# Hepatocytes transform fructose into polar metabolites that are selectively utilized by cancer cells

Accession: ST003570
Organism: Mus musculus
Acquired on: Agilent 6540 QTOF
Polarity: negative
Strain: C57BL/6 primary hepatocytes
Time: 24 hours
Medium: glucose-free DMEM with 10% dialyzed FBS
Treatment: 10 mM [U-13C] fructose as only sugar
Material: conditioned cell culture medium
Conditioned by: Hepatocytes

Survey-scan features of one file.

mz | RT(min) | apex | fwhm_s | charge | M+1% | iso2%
103.000 | 18.74 | 6.2e2 | 8 | - | - | -
128.036 | 18.77 | 8.5e2 | 62 | - | - | -
388.968 | 18.77 | 5.9e2 | 8 | - | - | -
104.002 | 18.79 | 6.5e2 | 12 | - | - | -
180.843 | 18.79 | 6.2e2 | 38 | - | - | -
438.969 | 18.81 | 7.3e2 | 26 | - | - | -
430.848 | 18.81 | 7.2e2 | 18 | - | - | -
116.959 | 18.82 | 1.1e3 | 44 | - | - | -
57.032 | 18.82 | 8.5e2 | 11 | - | - | -
158.994 | 18.82 | 8.1e2 | 50 | - | - | -
172.963 | 18.84 | 1.6e3 | 17 | - | - | -
594.967 | 18.84 | 1.0e3 | 113 | - | - | -
325.181 | 18.84 | 6.6e2 | 10 | - | - | -
111.007 | 18.84 | 5.8e2 | 20 | - | - | -
324.982 | 18.86 | 1.7e3 | 24 | - | - | -
461.900 | 18.86 | 1.2e3 | 119 | - | - | -
112.988 | 18.86 | 1.0e3 | 10 | - | - | -
490.966 | 18.86 | 8.0e2 | 8 | - | - | -
488.965 | 18.86 | 7.1e2 | 42 | - | - | -
117.956 | 18.86 | 6.7e2 | 11 | - | - | -
115.006 | 18.86 | 6.5e2 | 11 | - | - | -
290.997 | 18.87 | 5.8e2 | 9 | - | - | -
463.899 | 18.89 | 7.9e2 | 42 | - | - | -
240.995 | 18.89 | 7.5e2 | 36 | - | - | -
324.889 | 18.89 | 6.9e2 | 24 | - | - | -
191.006 | 18.89 | 6.0e2 | 9 | - | - | -
178.845 | 18.91 | 1.2e3 | 80 | - | - | -
146.973 | 18.91 | 1.2e3 | 18 | - | - | -
440.861 | 18.91 | 9.7e2 | 9 | - | - | -
612.793 | 18.92 | 6.8e2 | 9 | - | - | -
98.965 | 18.92 | 6.3e2 | 27 | - | - | -
238.981 | 18.94 | 9.8e2 | 7 | - | - | -
311.172 | 18.94 | 7.2e2 | 14 | - | - | -
196.868 | 18.96 | 1.1e3 | 29 | - | - | -
214.834 | 18.96 | 8.1e2 | 34 | - | - | -
649.807 | 18.96 | 6.5e2 | 12 | - | - | -
284.270 | 18.97 | 8.0e2 | 41 | - | - | -
117.954 | 18.97 | 7.7e2 | 7 | - | - | -
536.815 | 18.97 | 6.3e2 | 51 | - | - | -
340.990 | 18.97 | 5.8e2 | 9 | - | - | -
134.867 | 18.99 | 5.9e2 | 10 | - | - | -
282.985 | 18.99 | 5.7e2 | 26 | - | - | -
348.874 | 19.01 | 1.5e3 | 118 | - | - | -
194.871 | 19.01 | 1.0e3 | 38 | - | - | -
506.832 | 19.01 | 9.7e2 | 11 | - | - | -
440.976 | 19.02 | 5.8e2 | 8 | - | - | -
166.057 | 19.04 | 1.8e3 | 186 | - | - | -
338.910 | 19.04 | 1.2e3 | 75 | - | - | -
238.931 | 19.04 | 8.3e2 | 16 | - | - | -
428.840 | 19.04 | 8.3e2 | 71 | - | - | -
651.810 | 19.04 | 6.2e2 | 22 | - | - | -
585.801 | 19.04 | 6.1e2 | 12 | - | - | -
330.980 | 19.04 | 6.1e2 | 8 | - | - | -
146.976 | 19.07 | 8.6e2 | 16 | - | - | -
644.957 | 19.07 | 7.2e2 | 15 | - | - | -
546.827 | 19.09 | 8.9e2 | 13 | - | - | -
294.185 | 19.09 | 8.0e2 | 16 | - | - | -
111.001 | 19.09 | 7.8e2 | 28 | - | - | -
205.839 | 19.09 | 7.4e2 | 15 | - | - | -
180.840 | 19.09 | 5.8e2 | 8 | - | - | -
388.973 | 19.11 | 6.8e2 | 45 | - | - | -
222.988 | 19.11 | 5.8e2 | 15 | - | - | -
367.887 | 19.11 | 5.6e2 | 7 | - | - | -
172.963 | 19.12 | 1.2e3 | 25 | - | - | -
107.936 | 19.12 | 1.1e3 | 254 | - | - | -
338.907 | 19.12 | 1.1e3 | 8 | - | - | -
176.845 | 19.12 | 8.2e2 | 69 | - | - | -
96.977 | 19.14 | 1.4e3 | 11 | - | - | -
106.005 | 19.14 | 1.1e3 | 89 | - | - | -
102.994 | 19.14 | 7.8e2 | 22 | - | - | -
982.005 | 19.16 | 1.1e3 | 118 | - | - | -
256.238 | 19.16 | 1.0e3 | 21 | - | - | -
325.187 | 19.16 | 8.4e2 | 43 | - | - | -
111.005 | 19.16 | 7.8e2 | 23 | - | - | -
738.755 | 19.16 | 6.4e2 | 10 | - | - | -
330.906 | 19.17 | 1.5e3 | 66 | - | - | -
116.956 | 19.17 | 1.1e3 | 4 | - | - | -
117.955 | 19.17 | 8.3e2 | 13 | - | - | -
426.846 | 19.19 | 1.2e3 | 59 | - | - | -
430.848 | 19.19 | 7.3e2 | 10 | - | - | -
419.838 | 19.21 | 7.9e2 | 40 | - | - | -
212.837 | 19.21 | 5.6e2 | 21 | - | - | -
150.097 | 19.22 | 8.1e2 | 31 | - | - | -
145.076 | 19.24 | 9.9e2 | 20 | - | - | -
123.994 | 19.24 | 6.6e2 | 8 | - | - | -
494.980 | 19.27 | 1.3e3 | 8 | - | - | -
284.269 | 19.27 | 9.9e2 | 14 | - | - | -
348.877 | 19.29 | 1.3e3 | 8 | - | - | -
96.979 | 19.29 | 1.1e3 | 13 | - | - | -
134.866 | 19.29 | 6.4e2 | 21 | - | - | -
60.010 | 19.29 | 5.7e2 | 5 | - | - | -
294.183 | 19.31 | 1.1e3 | 12 | - | - | -
367.887 | 19.31 | 8.7e2 | 9 | - | - | -
791.754 | 19.32 | 7.3e2 | 14 | - | - | -
284.274 | 19.34 | 1.1e3 | 30 | - | - | -
544.972 | 19.34 | 9.8e2 | 45 | - | - | -
256.243 | 19.34 | 9.4e2 | 5 | - | - | -
649.815 | 19.34 | 7.5e2 | 39 | - | - | -
438.966 | 19.34 | 6.3e2 | 13 | - | - | -
203.841 | 19.34 | 6.2e2 | 8 | - | - | -
561.875 | 19.34 | 5.7e2 | 17 | - | - | -
91.024 | 19.34 | 5.6e2 | 10 | - | - | -
651.810 | 19.36 | 7.2e2 | 22 | - | - | -
658.781 | 19.36 | 6.1e2 | 15 | - | - | -
435.806 | 19.36 | 5.9e2 | 9 | - | - | -
1066.645 | 19.36 | 5.6e2 | 28 | - | - | -
330.972 | 19.36 | 5.6e2 | 9 | - | - | -
494.973 | 19.37 | 1.2e3 | 27 | - | - | -
461.900 | 19.37 | 1.1e3 | 53 | - | - | -
182.991 | 19.37 | 1.1e3 | 24 | - | - | -
238.928 | 19.37 | 6.9e2 | 17 | - | - | -
744.754 | 19.37 | 6.2e2 | 15 | - | - | -
167.961 | 19.41 | 1.4e3 | 8 | - | - | -
196.870 | 19.41 | 1.1e3 | 16 | - | - | -
158.991 | 19.41 | 5.7e2 | 35 | - | - | -
908.712 | 19.42 | 8.6e2 | 17 | - | - | -
825.732 | 19.42 | 5.8e2 | 16 | - | - | -
135.945 | 19.46 | 6.0e2 | 10 | - | - | -
133.017 | 19.47 | 5.6e2 | 7 | - | - | -
1089.644 | 19.47 | 5.6e2 | 7 | - | - | -
559.825 | 19.49 | 6.7e2 | 6 | - | - | -
338.970 | 19.49 | 5.9e2 | 10 | - | - | -
744.964 | 19.49 | 5.7e2 | 11 | - | - | -
214.833 | 19.51 | 7.3e2 | 20 | - | - | -
350.875 | 19.51 | 5.8e2 | 32 | - | - | -
103.999 | 19.52 | 8.9e2 | 6 | - | - | -
970.694 | 19.52 | 7.8e2 | 30 | - | - | -
340.994 | 19.54 | 6.2e2 | 10 | - | - | -
96.978 | 19.56 | 1.3e3 | 54 | - | - | -
116.950 | 19.56 | 9.2e2 | 11 | - | - | -
802.746 | 19.56 | 7.6e2 | 18 | - | - | -
196.868 | 19.57 | 1.0e3 | 35 | - | - | -
908.720 | 19.57 | 1.0e3 | 12 | - | - | -
294.187 | 19.57 | 7.6e2 | 16 | - | - | -
438.970 | 19.57 | 6.5e2 | 7 | - | - | -
1049.992 | 19.57 | 6.2e2 | 14 | - | - | -
180.842 | 19.59 | 6.1e2 | 11 | - | - | -
966.001 | 19.59 | 5.9e2 | 11 | - | - | -
340.909 | 19.61 | 6.6e2 | 9 | - | - | -
272.978 | 19.61 | 6.4e2 | 10 | - | - | -
180.993 | 19.61 | 5.6e2 | 13 | - | - | -
561.887 | 19.62 | 7.0e2 | 20 | - | - | -
594.976 | 19.62 | 6.1e2 | 11 | - | - | -
230.990 | 19.64 | 1.2e3 | 42 | - | - | -
428.838 | 19.64 | 9.0e2 | 24 | - | - | -
594.967 | 19.64 | 7.7e2 | 42 | - | - | -
789.402 | 19.66 | 7.2e2 | 5 | - | - | -
123.060 | 19.67 | 1.1e3 | 16 | - | - | -
897.716 | 19.67 | 1.0e3 | 25 | - | - | -
284.271 | 19.67 | 1.0e3 | 19 | - | - | -
649.820 | 19.67 | 6.3e2 | 13 | - | - | -
983.679 | 19.69 | 1.1e3 | 27 | - | - | -
979.681 | 19.69 | 8.0e2 | 12 | - | - | -
150.999 | 19.71 | 2.0e3 | 138 | - | - | -
490.973 | 19.71 | 1.1e3 | 41 | - | - | -
178.844 | 19.71 | 1.1e3 | 39 | - | - | -
57.078 | 19.71 | 8.7e2 | 12 | - | - | -
767.413 | 19.71 | 5.6e2 | 12 | - | - | -
426.842 | 19.72 | 9.7e2 | 18 | - | - | -
268.925 | 19.72 | 8.6e2 | 8 | - | - | -
771.746 | 19.77 | 1.8e3 | 41 | - | - | -
838.072 | 19.77 | 8.7e2 | 13 | - | - | -
180.988 | 19.77 | 7.1e2 | 11 | - | - | -
559.814 | 19.77 | 6.8e2 | 12 | - | - | -
1248.594 | 19.79 | 7.7e2 | 17 | - | - | -
182.991 | 19.81 | 1.3e3 | 80 | - | - | -
238.933 | 19.81 | 6.8e2 | 13 | - | - | -
651.815 | 19.81 | 6.2e2 | 56 | - | - | -
324.891 | 19.81 | 5.6e2 | 13 | - | - | -
346.875 | 19.82 | 1.7e3 | 163 | - | - | -
112.988 | 19.82 | 1.0e3 | 56 | - | - | -
494.976 | 19.82 | 9.4e2 | 23 | - | - | -
135.948 | 19.82 | 6.5e2 | 10 | - | - | -
194.872 | 19.84 | 1.1e3 | 31 | - | - | -
284.274 | 19.84 | 9.1e2 | 17 | - | - | -
1162.621 | 19.84 | 7.2e2 | 13 | - | - | -
644.965 | 19.84 | 5.6e2 | 19 | - | - | -
1116.655 | 19.86 | 1.2e3 | 8 | - | - | -
238.928 | 19.86 | 8.1e2 | 8 | - | - | -
1089.648 | 19.86 | 6.7e2 | 9 | - | - | -
388.977 | 19.86 | 6.0e2 | 10 | - | - | -
1109.630 | 19.86 | 5.9e2 | 19 | - | - | -
180.840 | 19.86 | 5.7e2 | 7 | - | - | -
230.986 | 19.87 | 1.2e3 | 18 | - | - | -
544.967 | 19.87 | 8.0e2 | 18 | - | - | -
186.974 | 19.87 | 6.0e2 | 13 | - | - | -
944.026 | 19.89 | 9.7e2 | 16 | - | - | -
214.834 | 19.89 | 7.2e2 | 30 | - | - | -
295.910 | 19.91 | 1.2e3 | 15 | - | - | -
166.058 | 19.91 | 1.2e3 | 35 | - | - | -
338.914 | 19.91 | 9.6e2 | 42 | - | - | -
1085.313 | 19.91 | 7.0e2 | 17 | - | - | -
426.849 | 19.92 | 9.0e2 | 12 | - | - | -
150.096 | 19.92 | 8.0e2 | 6 | - | - | -
802.743 | 19.94 | 1.2e3 | 13 | - | - | -
149.005 | 19.94 | 6.9e2 | 14 | - | - | -
111.001 | 19.94 | 6.7e2 | 20 | - | - | -
186.978 | 19.94 | 6.7e2 | 6 | - | - | -
364.882 | 19.94 | 5.9e2 | 6 | - | - | -
212.839 | 19.94 | 5.8e2 | 7 | - | - | -
984.177 | 19.94 | 5.8e2 | 16 | - | - | -
185.977 | 19.96 | 1.0e3 | 10 | - | - | -
378.887 | 19.96 | 8.5e2 | 15 | - | - | -
158.991 | 19.96 | 5.6e2 | 9 | - | - | -
123.062 | 19.97 | 1.7e3 | 10 | - | - | -
229.940 | 19.97 | 1.2e3 | 17 | - | - | -
719.265 | 19.97 | 6.3e2 | 23 | - | - | -
1015.010 | 19.97 | 6.3e2 | 11 | - | - | -
1120.646 | 19.97 | 5.8e2 | 19 | - | - | -
897.714 | 19.99 | 1.2e3 | 5 | - | - | -
860.053 | 19.99 | 1.1e3 | 29 | - | - | -
280.987 | 19.99 | 9.5e2 | 36 | - | - | -
417.839 | 19.99 | 7.4e2 | 8 | - | - | -
931.694 | 19.99 | 6.6e2 | 12 | - | - | -
127.900 | 19.99 | 6.4e2 | 8 | - | - | -
95.979 | 20.01 | 1.1e3 | 8 | - | - | -
171.964 | 20.01 | 8.0e2 | 7 | - | - | -
430.853 | 20.01 | 6.0e2 | 11 | - | - | -
1226.606 | 20.01 | 6.0e2 | 28 | - | - | -
685.781 | 20.02 | 1.8e3 | 44 | - | - | -
338.061 | 20.02 | 7.4e2 | 6 | - | - | -
312.913 | 20.02 | 6.4e2 | 11 | - | - | -
218.921 | 20.02 | 6.3e2 | 8 | - | - | -
330.905 | 20.04 | 1.1e3 | 10 | - | - | -
230.990 | 20.04 | 1.0e3 | 6 | - | - | -
461.908 | 20.04 | 8.4e2 | 13 | - | - | -
1155.954 | 20.04 | 6.3e2 | 25 | - | - | -
428.843 | 20.06 | 7.7e2 | 8 | - | - | -
128.037 | 20.06 | 6.1e2 | 8 | - | - | -
864.726 | 20.07 | 7.8e2 | 14 | - | - | -
419.838 | 20.07 | 7.6e2 | 20 | - | - | -
172.963 | 20.07 | 7.3e2 | 16 | - | - | -
931.710 | 20.07 | 6.7e2 | 6 | - | - | -
176.848 | 20.07 | 6.0e2 | 6 | - | - | -
802.747 | 20.09 | 1.2e3 | 11 | - | - | -
80.012 | 20.09 | 1.1e3 | 15 | - | - | -
594.965 | 20.09 | 5.9e2 | 10 | - | - | -
185.082 | 20.11 | 1.2e3 | 13 | - | - | -
1089.650 | 20.11 | 8.8e2 | 31 | - | - | -
180.992 | 20.11 | 7.6e2 | 9 | - | - | -
176.844 | 20.11 | 5.9e2 | 5 | - | - | -
453.859 | 20.11 | 5.8e2 | 10 | - | - | -
1072.651 | 20.11 | 5.8e2 | 10 | - | - | -
838.054 | 20.12 | 9.8e2 | 16 | - | - | -
789.405 | 20.12 | 7.7e2 | 10 | - | - | -
230.990 | 20.14 | 1.0e3 | 5 | - | - | -
324.889 | 20.14 | 9.4e2 | 9 | - | - | -
767.412 | 20.14 | 7.2e2 | 10 | - | - | -
116.950 | 20.14 | 7.2e2 | 8 | - | - | -
325.188 | 20.14 | 5.9e2 | 14 | - | - | -
838.390 | 20.16 | 6.1e2 | 8 | - | - | -
719.761 | 20.16 | 5.6e2 | 19 | - | - | -
1001.341 | 20.17 | 1.2e3 | 34 | - | - | -
336.908 | 20.17 | 9.5e2 | 10 | - | - | -
190.946 | 20.19 | 1.5e3 | 22 | - | - | -
1049.991 | 20.19 | 9.7e2 | 13 | - | - | -
1056.657 | 20.19 | 9.2e2 | 31 | - | - | -
613.798 | 20.19 | 7.9e2 | 16 | - | - | -
1301.587 | 20.19 | 6.0e2 | 8 | - | - | -
931.015 | 20.19 | 5.6e2 | 8 | - | - | -
124.000 | 20.21 | 1.7e3 | 11 | - | - | -
1248.603 | 20.21 | 1.1e3 | 10 | - | - | -
1222.096 | 20.21 | 7.8e2 | 13 | - | - | -
58.030 | 20.21 | 7.5e2 | 25 | - | - | -
1177.944 | 20.21 | 7.0e2 | 18 | - | - | -
330.904 | 20.22 | 1.1e3 | 12 | - | - | -
895.374 | 20.22 | 1.1e3 | 54 | - | - | -
1071.981 | 20.22 | 9.0e2 | 27 | - | - | -
196.869 | 20.22 | 8.9e2 | 53 | - | - | -
966.026 | 20.24 | 1.0e3 | 10 | - | - | -
116.957 | 20.24 | 9.5e2 | 6 | - | - | -
461.898 | 20.24 | 8.2e2 | 8 | - | - | -
1162.625 | 20.24 | 7.8e2 | 17 | - | - | -
1001.683 | 20.24 | 6.1e2 | 7 | - | - | -
966.347 | 20.24 | 5.8e2 | 18 | - | - | -
296.913 | 20.26 | 1.2e3 | 24 | - | - | -
430.850 | 20.26 | 7.3e2 | 11 | - | - | -
150.097 | 20.26 | 7.0e2 | 8 | - | - | -
135.946 | 20.26 | 5.6e2 | 10 | - | - | -
864.715 | 20.26 | 5.5e2 | 4 | - | - | -
230.938 | 20.27 | 1.5e3 | 17 | - | - | -
186.974 | 20.27 | 9.3e2 | 7 | - | - | -
649.814 | 20.27 | 6.3e2 | 34 | - | - | -
1003.685 | 20.29 | 9.4e2 | 28 | - | - | -
613.810 | 20.29 | 8.3e2 | 4 | - | - | -
116.934 | 20.29 | 7.9e2 | 23 | - | - | -
895.711 | 20.29 | 6.6e2 | 12 | - | - | -
944.037 | 20.31 | 1.1e3 | 9 | - | - | -
490.964 | 20.31 | 9.0e2 | 9 | - | - | -
544.973 | 20.31 | 6.2e2 | 18 | - | - | -
338.911 | 20.32 | 9.5e2 | 32 | - | - | -
732.103 | 20.32 | 6.7e2 | 13 | - | - | -
142.015 | 20.32 | 5.8e2 | 8 | - | - | -
312.920 | 20.34 | 1.2e3 | 22 | - | - | -
426.845 | 20.34 | 1.2e3 | 26 | - | - | -
80.012 | 20.34 | 1.1e3 | 13 | - | - | -
256.241 | 20.34 | 1.1e3 | 53 | - | - | -
117.957 | 20.34 | 5.8e2 | 8 | - | - | -
236.933 | 20.36 | 8.1e2 | 24 | - | - | -
860.383 | 20.36 | 6.1e2 | 35 | - | - | -
348.879 | 20.37 | 1.9e3 | 9 | - | - | -
441.868 | 20.37 | 1.6e3 | 20 | - | - | -
194.872 | 20.37 | 9.4e2 | 29 | - | - | -
430.852 | 20.37 | 8.4e2 | 25 | - | - | -
280.924 | 20.37 | 6.8e2 | 5 | - | - | -
1226.598 | 20.37 | 5.6e2 | 14 | - | - | -
166.055 | 20.39 | 1.3e3 | 10 | - | - | -
1050.338 | 20.39 | 5.8e2 | 8 | - | - | -
1067.660 | 20.39 | 5.6e2 | 11 | - | - | -
171.964 | 20.41 | 1.2e3 | 27 | - | - | -
686.281 | 20.42 | 6.8e2 | 7 | - | - | -
1155.949 | 20.42 | 6.3e2 | 9 | - | - | -
147.966 | 20.42 | 6.0e2 | 7 | - | - | -
124.975 | 20.44 | 1.1e3 | 29 | - | - | -
1258.590 | 20.44 | 6.7e2 | 7 | - | - | -
203.990 | 20.44 | 5.8e2 | 13 | - | - | -
312.916 | 20.46 | 1.7e3 | 24 | - | - | -
324.981 | 20.46 | 1.3e3 | 14 | - | - | -
490.969 | 20.46 | 1.0e3 | 23 | - | - | -
417.852 | 20.46 | 6.2e2 | 16 | - | - | -
401.369 | 20.47 | 1.7e3 | 11 | - | - | -
250.941 | 20.47 | 1.3e3 | 15 | - | - | -
825.225 | 20.47 | 9.0e2 | 30 | - | - | -
951.195 | 20.47 | 5.8e2 | 11 | - | - | -
368.886 | 20.49 | 1.2e3 | 8 | - | - | -
277.928 | 20.49 | 1.1e3 | 20 | - | - | -
284.267 | 20.49 | 8.9e2 | 7 | - | - | -
1090.154 | 20.51 | 5.9e2 | 10 | - | - | -
185.081 | 20.52 | 1.7e3 | 28 | - | - | -
230.987 | 20.52 | 1.4e3 | 12 | - | - | -
178.843 | 20.54 | 6.2e2 | 19 | - | - | -
116.957 | 20.54 | 6.2e2 | 6 | - | - | -
1142.627 | 20.56 | 1.5e3 | 59 | - | - | -
739.258 | 20.56 | 9.0e2 | 24 | - | - | -
1107.304 | 20.56 | 7.6e2 | 24 | - | - | -
269.960 | 20.56 | 7.6e2 | 15 | - | - | -
979.678 | 20.56 | 6.1e2 | 17 | - | - | -
1222.105 | 20.56 | 6.0e2 | 10 | - | - | -
1085.307 | 20.57 | 1.1e3 | 27 | - | - | -
732.093 | 20.57 | 7.2e2 | 11 | - | - | -
121.999 | 20.57 | 7.1e2 | 17 | - | - | -
150.998 | 20.59 | 1.4e3 | 13 | - | - | -
258.918 | 20.59 | 1.0e3 | 68 | - | - | -
683.436 | 20.59 | 7.7e2 | 11 | - | - | -
544.979 | 20.59 | 6.2e2 | 11 | - | - | -
165.973 | 20.59 | 5.8e2 | 8 | - | - | -
825.239 | 20.61 | 9.1e2 | 7 | - | - | -
227.205 | 20.61 | 7.4e2 | 16 | - | - | -
845.717 | 20.61 | 5.8e2 | 15 | - | - | -
739.267 | 20.62 | 7.5e2 | 11 | - | - | -
449.856 | 20.62 | 5.6e2 | 10 | - | - | -
277.931 | 20.64 | 1.0e3 | 12 | - | - | -
280.988 | 20.64 | 8.0e2 | 10 | - | - | -
288.969 | 20.64 | 7.9e2 | 20 | - | - | -
377.986 | 20.64 | 6.8e2 | 10 | - | - | -
373.871 | 20.66 | 6.5e2 | 6 | - | - | -
1182.615 | 20.66 | 5.9e2 | 13 | - | - | -
1191.269 | 20.66 | 5.8e2 | 11 | - | - | -
328.908 | 20.67 | 1.8e3 | 42 | - | - | -
979.352 | 20.67 | 9.8e2 | 40 | - | - | -
428.841 | 20.67 | 9.7e2 | 84 | - | - | -
1275.074 | 20.67 | 6.8e2 | 8 | - | - | -
338.056 | 20.67 | 6.2e2 | 11 | - | - | -
1301.568 | 20.67 | 6.2e2 | 13 | - | - | -
1177.947 | 20.67 | 6.1e2 | 25 | - | - | -
966.354 | 20.67 | 6.1e2 | 7 | - | - | -
330.907 | 20.69 | 8.9e2 | 7 | - | - | -
111.001 | 20.69 | 6.0e2 | 12 | - | - | -
393.867 | 20.71 | 7.4e2 | 8 | - | - | -
803.079 | 20.71 | 5.7e2 | 11 | - | - | -
966.015 | 20.72 | 1.3e3 | 71 | - | - | -
230.983 | 20.72 | 1.2e3 | 24 | - | - | -
686.773 | 20.72 | 9.7e2 | 9 | - | - | -
165.975 | 20.72 | 8.9e2 | 10 | - | - | -
135.945 | 20.72 | 6.4e2 | 6 | - | - | -
117.954 | 20.72 | 5.7e2 | 13 | - | - | -
446.848 | 20.72 | 5.7e2 | 10 | - | - | -
237.936 | 20.74 | 1.1e3 | 39 | - | - | -
1001.337 | 20.76 | 1.3e3 | 43 | - | - | -
106.006 | 20.76 | 1.2e3 | 94 | - | - | -
324.887 | 20.76 | 8.9e2 | 11 | - | - | -
61.058 | 20.76 | 6.7e2 | 13 | - | - | -
123.973 | 20.77 | 1.6e3 | 8 | - | - | -
508.846 | 20.77 | 1.2e3 | 8 | - | - | -
732.103 | 20.77 | 1.0e3 | 14 | - | - | -
196.873 | 20.77 | 7.7e2 | 10 | - | - | -
134.978 | 20.77 | 7.6e2 | 29 | - | - | -
580.314 | 20.79 | 1.1e3 | 21 | - | - | -
1120.638 | 20.79 | 9.7e2 | 67 | - | - | -
896.043 | 20.79 | 6.5e2 | 5 | - | - | -
590.821 | 20.79 | 5.9e2 | 6 | - | - | -
951.190 | 20.81 | 6.8e2 | 9 | 2 | 96 | -
898.707 | 20.82 | 6.7e2 | 4 | - | - | -
1301.566 | 20.82 | 6.4e2 | 27 | - | - | -
548.830 | 20.84 | 9.9e2 | 22 | - | - | -
194.869 | 20.84 | 8.1e2 | 16 | - | - | -
1162.633 | 20.84 | 5.6e2 | 10 | - | - | -
364.882 | 20.86 | 1.0e3 | 28 | - | - | -
330.911 | 20.86 | 8.7e2 | 12 | - | - | -
972.683 | 20.86 | 7.8e2 | 24 | - | - | -
